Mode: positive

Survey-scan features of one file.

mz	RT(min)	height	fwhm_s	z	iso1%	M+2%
360.150	7.22	4.1e4	12	-	-	-
377.041	7.27	5.3e4	49	-	-	-
235.180	7.36	1.6e5	111	-	-	-
379.038	7.36	3.8e4	16	-	-	-
360.150	7.54	4.3e4	39	-	-	-
266.232	7.57	4.9e4	23	-	-	-
379.038	7.66	4.1e4	37	-	-	-
1118.720	7.82	9.3e4	292	1	62	26
266.232	7.82	4.9e4	34	-	-	-
210.061	8.04	4.6e4	13	-	-	-
210.061	8.17	4.7e4	27	-	-	-
266.232	9.11	3.9e4	17	1	16	-
379.038	9.26	3.9e4	79	-	-	-
235.180	9.50	1.4e5	59	-	-	-
308.091	10.06	6.4e5	6	-	-	-
308.088	10.06	1.7e5	8	-	-	-
308.084	10.06	1.2e5	8	-	-	-
377.068	10.09	6.2e4	7	-	-	-
210.060	10.21	9.2e4	6	-	-	-
210.061	10.28	1.5e5	12	-	-	-
438.980	10.28	9.1e4	16	-	-	-
402.087	10.28	7.6e4	10	-	-	-
409.019	10.28	6.5e4	14	-	-	-
437.972	10.30	1.1e5	14	-	-	-
235.180	10.55	1.4e5	63	-	-	-
332.134	10.73	6.2e4	14	-	-	-
259.092	10.87	1.5e5	12	1	15	-
235.180	10.87	1.5e5	24	-	-	-
171.076	10.87	8.6e4	12	-	-	-
379.038	10.87	4.0e4	117	1	11	-
171.077	10.99	4.4e4	8	-	-	-
307.083	11.20	8.2e4	16	2	20	-
613.159	11.23	3.8e4	21	-	-	-
235.180	11.54	1.4e5	41	1	24	-
173.128	11.58	7.5e4	10	-	-	-
173.128	11.67	1.0e5	14	-	-	-
469.353	11.89	4.3e4	60	1	42	-
297.039	11.99	3.7e4	20	-	-	-
173.128	12.07	5.9e5	12	1	2	-
173.126	12.07	1.2e5	12	1	13	-
